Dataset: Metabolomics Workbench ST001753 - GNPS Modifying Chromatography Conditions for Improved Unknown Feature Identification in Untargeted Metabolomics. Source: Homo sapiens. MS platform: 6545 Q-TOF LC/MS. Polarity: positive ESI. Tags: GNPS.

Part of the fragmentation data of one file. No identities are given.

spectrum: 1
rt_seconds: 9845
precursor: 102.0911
productMz: [60.9872,73.9375,46.0297,72.9377,73.9527,71.9302,60.0573,74.0623,55.9348,44.0487,56.9353]
i: [100,47,35,13,11,11,9,8,8,5,5]

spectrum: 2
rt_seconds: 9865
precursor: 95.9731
productMz: [54.9474,53.9393,43.0302,55.0543,43.0579]
i: [100,87,62,22,3]

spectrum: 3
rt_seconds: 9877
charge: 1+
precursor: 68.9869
productMz: [42.0332,52.9407,55.9335,66.5933,41.1245,65.9648]
i: [100,89,28,5,4,3]

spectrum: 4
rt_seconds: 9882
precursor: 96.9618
productMz: [55.9461,80.9402,55.0521,53.9380,43.0190,51.0217,40.9865,55.9359,54.9390,41.0399,40.0195,54.0339,69.9347,55.9691]
i: [100,58,46,39,33,33,27,26,24,21,20,20,8,5]

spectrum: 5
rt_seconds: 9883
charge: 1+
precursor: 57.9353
productMz: [57.9349,42.0343,43.0423,44.0505,56.0497]
i: [100,22,12,9,8]

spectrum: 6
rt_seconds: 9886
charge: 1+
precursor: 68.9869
productMz: [42.0337,40.4945,40.0184,55.9339,49.9867,43.0405,41.0021,55.9650]
i: [100,96,88,81,47,25,18,6]

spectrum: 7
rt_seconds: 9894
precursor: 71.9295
productMz: [44.0506,57.0582,55.9349,42.0344,55.0550,71.9297,70.0652,53.0390,55.9565,44.0134,44.2212]
i: [100,72,36,28,25,23,19,11,10,8,2]

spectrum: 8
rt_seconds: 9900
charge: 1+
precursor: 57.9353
productMz: [57.9352,55.9346,41.0395,43.0426,56.0475,56.0695,42.0343,44.0495]
i: [100,15,12,10,4,3,2,1]

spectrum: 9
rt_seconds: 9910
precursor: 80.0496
productMz: [80.0495,53.0396,51.9847,78.0349]
i: [100,47,11,7]

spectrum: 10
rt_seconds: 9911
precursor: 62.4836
productMz: [45.0157]
i: [100]

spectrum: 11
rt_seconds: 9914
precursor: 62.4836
productMz: [45.0169,45.0475]
i: [100,5]

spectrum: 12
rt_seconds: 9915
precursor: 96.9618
productMz: [55.9447,55.0551,77.0364,54.9369,81.0311]
i: [100,62,36,17,2]

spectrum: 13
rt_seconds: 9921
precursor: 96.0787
productMz: [53.9388,54.9467,42.0421,81.0558,68.0602,68.0486,78.0318,53.9672]
i: [100,52,39,21,20,13,8,4]

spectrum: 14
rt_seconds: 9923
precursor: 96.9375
productMz: [55.9454,42.0333,68.9821,69.0428,55.0191,55.0419,69.9328,52.0198,56.9422,69.0679]
i: [100,92,87,62,54,54,53,51,29,4]

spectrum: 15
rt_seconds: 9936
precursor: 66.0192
productMz: [65.9651,65.0389,66.0751,65.9965]
i: [100,23,4,3]

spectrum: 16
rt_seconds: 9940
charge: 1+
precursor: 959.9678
productMz: [787.9149,899.0388,938.3221,787.9910]
i: [100,50,17,7]

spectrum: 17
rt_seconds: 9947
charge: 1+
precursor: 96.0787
productMz: [54.9474,41.0401,53.9395,69.0518,42.0416,79.0258,68.0517,77.0396]
i: [100,24,24,22,18,7,5,5]

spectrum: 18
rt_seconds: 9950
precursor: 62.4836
productMz: [45.0171,44.0324]
i: [100,42]

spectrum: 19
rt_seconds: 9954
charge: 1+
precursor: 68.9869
productMz: [40.4951,49.9874,40.9883,50.9877,42.0352,53.0362,55.9339,40.5244,50.0163,41.0156]
i: [100,95,60,50,43,23,14,7,3,2]

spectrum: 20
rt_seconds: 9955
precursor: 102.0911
productMz: [60.9870,73.9388,55.9354,46.0297,72.9374,69.9573,57.0589,51.9427,56.9351,57.9366,56.0502,87.0675,52.9391,45.0337]
i: [100,40,23,17,15,13,13,10,10,8,8,5,4,2]

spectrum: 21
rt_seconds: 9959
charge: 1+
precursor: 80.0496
productMz: [80.0496,51.9859,53.0385,77.0397,51.0114]
i: [100,29,19,3,2]

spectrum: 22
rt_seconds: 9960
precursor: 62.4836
productMz: [45.0157,45.0522]
i: [100,6]

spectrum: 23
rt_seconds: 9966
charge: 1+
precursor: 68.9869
productMz: [42.0353,41.0226,65.9621]
i: [100,82,26]

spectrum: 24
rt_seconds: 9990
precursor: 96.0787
productMz: [54.9466,54.0348,42.0422,51.9852,80.0480,56.0567,63.9401,53.9404,54.0686]
i: [100,63,43,29,24,14,8,5,2]

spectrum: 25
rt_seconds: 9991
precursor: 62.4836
productMz: [45.0114,45.0363]
i: [100,3]

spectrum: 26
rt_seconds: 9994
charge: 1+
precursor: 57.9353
productMz: [57.9352,42.0340,43.0415,55.9362,56.0496]
i: [100,18,15,7,3]

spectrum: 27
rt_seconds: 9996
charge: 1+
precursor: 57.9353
productMz: [57.9352,42.0354,43.0376,42.4260]
i: [100,16,4,2]

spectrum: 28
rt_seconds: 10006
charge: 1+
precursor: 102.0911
productMz: [60.9869,73.9376,72.9366,46.0293,56.9356,69.9588,47.0495,53.9390,57.9339,41.0389,55.9572,43.9847,58.0657]
i: [100,23,13,10,8,6,4,4,4,3,2,2,2]

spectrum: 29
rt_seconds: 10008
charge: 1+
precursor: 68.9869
productMz: [41.0391,42.0349,40.4936,41.0267,55.9340,42.0550]
i: [100,91,83,34,14,4]

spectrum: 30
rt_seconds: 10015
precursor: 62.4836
productMz: [45.0109]
i: [100]

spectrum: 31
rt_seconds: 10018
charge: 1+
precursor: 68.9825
productMz: [49.9869,42.0347,40.9955,42.1054,68.9842]
i: [100,86,52,14,12]

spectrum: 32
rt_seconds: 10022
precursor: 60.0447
productMz: [44.0503,45.0582,43.0183,42.0351]
i: [100,15,14,6]

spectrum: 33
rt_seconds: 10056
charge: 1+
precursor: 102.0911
productMz: [60.9870,73.9380,72.9368,56.0503,52.9404,43.9832,69.9432,67.9340,43.0182]
i: [100,21,21,7,7,6,6,5,5]

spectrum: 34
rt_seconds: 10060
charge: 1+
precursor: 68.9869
productMz: [41.0386,55.9361,68.9836]
i: [100,27,9]

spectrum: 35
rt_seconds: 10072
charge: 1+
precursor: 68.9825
productMz: [41.0390,42.0345,40.9871,68.9812]
i: [100,66,40,5]

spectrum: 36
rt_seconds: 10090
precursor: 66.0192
productMz: [51.0232,40.0179]
i: [100,90]

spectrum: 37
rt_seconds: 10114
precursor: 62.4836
productMz: [45.0154,45.0478,44.9791]
i: [100,36,32]

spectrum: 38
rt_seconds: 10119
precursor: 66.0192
productMz: [40.0036,40.0241]
i: [100,5]

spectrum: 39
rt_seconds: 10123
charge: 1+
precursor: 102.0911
productMz: [60.9871,73.9377,72.9389,72.0433,60.0457,55.9338,74.9426,55.0184,56.9355,44.0498,53.9391,57.9344,46.0287]
i: [100,29,24,8,8,6,6,5,5,3,3,2,2]

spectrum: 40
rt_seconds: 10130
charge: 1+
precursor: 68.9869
productMz: [42.0341,54.0321,41.0396,41.0029,67.0170,42.0599]
i: [100,47,41,23,7,3]

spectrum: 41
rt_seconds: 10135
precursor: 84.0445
productMz: [56.9420,56.0525,84.0451,55.9339,82.0633,56.0795]
i: [100,92,38,29,25,2]

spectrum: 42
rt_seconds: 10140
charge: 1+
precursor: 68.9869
productMz: [42.0345,41.0390]
i: [100,38]

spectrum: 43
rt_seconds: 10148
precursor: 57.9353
productMz: [57.9353,42.0350,43.0423,55.9346,42.0627]
i: [100,31,14,9,1]

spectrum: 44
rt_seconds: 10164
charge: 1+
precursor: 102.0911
productMz: [60.9866,72.9368,73.9378,56.9353,70.0645,43.9840,57.0343,40.9699,69.9422,56.0494,71.9297,41.0259]
i: [100,26,22,16,10,7,6,6,5,4,3,3]

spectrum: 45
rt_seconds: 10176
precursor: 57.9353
productMz: [57.9355,43.0427,42.0345,55.9361]
i: [100,44,21,4]

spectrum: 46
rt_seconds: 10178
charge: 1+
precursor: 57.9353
productMz: [57.9354,42.0348,43.0422,44.0496,55.9363]
i: [100,32,12,7,1]

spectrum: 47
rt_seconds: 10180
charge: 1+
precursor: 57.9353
productMz: [57.9352,42.0343,55.9348,43.0422,56.0496]
i: [100,34,9,9,6]

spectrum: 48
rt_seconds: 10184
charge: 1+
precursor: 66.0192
productMz: [51.1761]
i: [100]

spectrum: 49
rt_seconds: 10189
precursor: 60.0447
productMz: [44.0504,45.0579,43.0184,44.0134,42.0342,43.9556,43.0287]
i: [100,31,9,6,5,4,4]

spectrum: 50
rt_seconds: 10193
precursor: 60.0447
productMz: [44.0504,45.0579,43.0184,42.0347,60.0440,43.0430,40.4850,44.1620,44.0753]
i: [100,42,23,14,6,4,4,2,2]

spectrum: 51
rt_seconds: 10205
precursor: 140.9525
productMz: [67.9354,108.9619,122.9488,94.9598,84.9300,56.9423,55.9469,99.9344,57.0698,81.9371,80.9447,113.0699,70.9392,62.9810]
i: [100,25,13,9,8,7,6,5,4,4,3,3,3,3]

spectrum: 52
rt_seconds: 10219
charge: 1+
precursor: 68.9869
productMz: [42.0342,40.0196,49.9872,40.4946,53.9391,40.6533]
i: [100,34,25,19,10,4]

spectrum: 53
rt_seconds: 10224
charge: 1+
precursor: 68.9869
productMz: [40.4953,41.0390]
i: [100,53]

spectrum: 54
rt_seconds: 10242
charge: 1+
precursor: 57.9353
productMz: [57.9353,42.0344,55.9346,43.0423,41.0387]
i: [100,50,10,5,5]

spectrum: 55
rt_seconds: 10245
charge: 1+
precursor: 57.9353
productMz: [57.9354,42.0344,43.0420,56.0484]
i: [100,39,13,2]

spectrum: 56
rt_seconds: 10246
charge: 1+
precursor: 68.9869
productMz: [42.0346,55.9341,41.0380,55.9494,42.0577]
i: [100,45,24,6,3]

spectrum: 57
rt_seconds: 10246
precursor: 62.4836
productMz: [44.0140,46.9692,45.0174,49.9895,54.3970]
i: [100,56,21,9,6]

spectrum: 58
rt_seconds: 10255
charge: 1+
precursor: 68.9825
productMz: [55.9346,49.0822,42.0343,41.0403]
i: [100,50,44,21]

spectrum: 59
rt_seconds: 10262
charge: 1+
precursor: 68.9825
productMz: [42.0352,49.9883,46.5092]
i: [100,25,4]

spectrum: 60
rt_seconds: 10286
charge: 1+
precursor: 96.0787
productMz: [54.9469,53.9388,52.0263,41.0397,79.0527,63.9721,51.9855,80.0505,81.9442,53.9702]
i: [100,77,33,26,26,20,17,8,5,2]

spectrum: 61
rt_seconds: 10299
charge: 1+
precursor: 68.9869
productMz: [61.9839,41.0392,41.0042,68.9851,62.0160]
i: [100,68,36,13,3]

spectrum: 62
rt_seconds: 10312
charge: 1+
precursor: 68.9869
productMz: [41.0396,42.0339,40.9888,65.9631,41.0646]
i: [100,20,17,15,3]

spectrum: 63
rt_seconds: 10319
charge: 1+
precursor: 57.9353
productMz: [57.9354,42.0343,43.0421,44.0503,56.0499]
i: [100,35,10,5,5]

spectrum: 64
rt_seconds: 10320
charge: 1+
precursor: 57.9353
productMz: [57.9354,42.0349,43.0422,44.0498,55.9341,42.1524]
i: [100,52,15,12,3,2]

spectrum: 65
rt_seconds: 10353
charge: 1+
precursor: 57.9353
productMz: [57.9355,42.0345,43.0403,55.9338,42.0644]
i: [100,59,5,2,1]

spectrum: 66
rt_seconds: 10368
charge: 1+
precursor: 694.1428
productMz: [694.1390,65.1426,600.0905,143.9503]
i: [100,15,4,2]

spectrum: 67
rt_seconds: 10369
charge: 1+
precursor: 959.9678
productMz: [853.6247,959.9662,872.1606]
i: [100,79,77]

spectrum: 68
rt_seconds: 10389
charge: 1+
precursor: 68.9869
productMz: [42.0346,41.0394,55.9337,52.2438,42.1713]
i: [100,68,16,12,12]

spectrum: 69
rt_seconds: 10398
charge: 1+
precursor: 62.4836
productMz: [44.0128,45.0108,44.9915,44.0402]
i: [100,79,21,5]

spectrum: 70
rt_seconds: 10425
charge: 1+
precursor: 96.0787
productMz: [80.0488,78.0326,79.0355,53.9364,54.9459]
i: [100,39,23,11,8]

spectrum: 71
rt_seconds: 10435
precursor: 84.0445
productMz: [56.9425,84.0452,42.0355,51.9405,55.0550,56.0501,67.9369,82.0668,55.9442,68.0516,56.9763]
i: [100,71,49,37,28,28,14,10,7,3,2]

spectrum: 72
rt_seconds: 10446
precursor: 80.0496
productMz: [53.0389,80.0502,61.9746,51.9854,62.0043]
i: [100,61,38,37,2]

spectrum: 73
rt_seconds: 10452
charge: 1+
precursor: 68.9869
productMz: [42.0347,41.0392]
i: [100,44]

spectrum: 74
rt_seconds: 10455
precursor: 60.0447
productMz: [44.0505,45.0578,43.0182,42.0338,60.0448]
i: [100,52,20,15,7]

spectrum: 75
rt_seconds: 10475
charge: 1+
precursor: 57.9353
productMz: [57.9348,42.0344,43.0422,55.9339]
i: [100,26,13,11]

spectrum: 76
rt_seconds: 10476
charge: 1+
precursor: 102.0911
productMz: [60.9868,73.9375,56.9356,72.9365,53.9391,43.0541,71.9289]
i: [100,17,14,10,4,2,2]

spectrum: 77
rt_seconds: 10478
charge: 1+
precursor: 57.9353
productMz: [57.9345,42.0342,43.0426]
i: [100,52,24]

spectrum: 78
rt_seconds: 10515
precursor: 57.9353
productMz: [57.9350,42.0347,43.0429,56.0489,41.0266,42.2427,43.3009]
i: [100,28,17,9,6,2,2]

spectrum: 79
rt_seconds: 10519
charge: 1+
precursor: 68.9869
productMz: [42.0353,48.4797,41.0017,49.9963,65.9652]
i: [100,35,28,25,8]

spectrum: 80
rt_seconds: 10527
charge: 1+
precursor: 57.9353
productMz: [57.9351,42.0342,43.0424,56.0501,43.1470,41.1224]
i: [100,34,34,7,5,1]

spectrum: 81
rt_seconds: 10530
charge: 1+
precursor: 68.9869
productMz: [42.0337,41.0389,65.9648]
i: [100,55,52]

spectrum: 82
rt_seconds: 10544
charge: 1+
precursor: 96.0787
productMz: [56.0569,54.9475,41.0379,53.9389,69.0419]
i: [100,55,43,39,19]

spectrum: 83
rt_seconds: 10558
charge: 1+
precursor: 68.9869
productMz: [41.0395,49.9875,55.9345,42.0340,40.4936,42.0469,50.0180]
i: [100,95,80,51,31,23,5]

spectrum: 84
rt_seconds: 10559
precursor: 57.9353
productMz: [57.9352,42.0345,43.0420,56.0500,41.0380]
i: [100,28,27,5,2]

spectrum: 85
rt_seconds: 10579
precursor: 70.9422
productMz: [53.9387,70.9436,43.0552,43.0426,59.9323,43.0311,42.0329]
i: [100,81,36,24,23,21,5]

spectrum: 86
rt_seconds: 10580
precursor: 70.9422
productMz: [70.9429,53.9387,41.0400,55.0536,43.0535,43.1493]
i: [100,65,53,17,15,7]

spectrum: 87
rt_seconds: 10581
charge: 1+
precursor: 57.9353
productMz: [57.9348,42.0342,43.0412,44.0505,56.0496]
i: [100,91,37,11,7]

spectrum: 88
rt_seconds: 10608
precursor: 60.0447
productMz: [44.0503,43.0185,45.0574,42.0333]
i: [100,29,16,5]

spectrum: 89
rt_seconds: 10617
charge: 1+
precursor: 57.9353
productMz: [57.9352,42.0351,43.0408,43.9515,55.9337]
i: [100,20,11,3,3]

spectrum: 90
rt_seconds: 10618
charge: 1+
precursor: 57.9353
productMz: [57.9350,42.0341,43.0419,41.0386,44.0513]
i: [100,38,16,12,7]

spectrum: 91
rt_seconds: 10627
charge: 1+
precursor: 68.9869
productMz: [42.0345,65.9669,41.0378,40.4941,55.9338,66.8916]
i: [100,19,19,14,10,4]
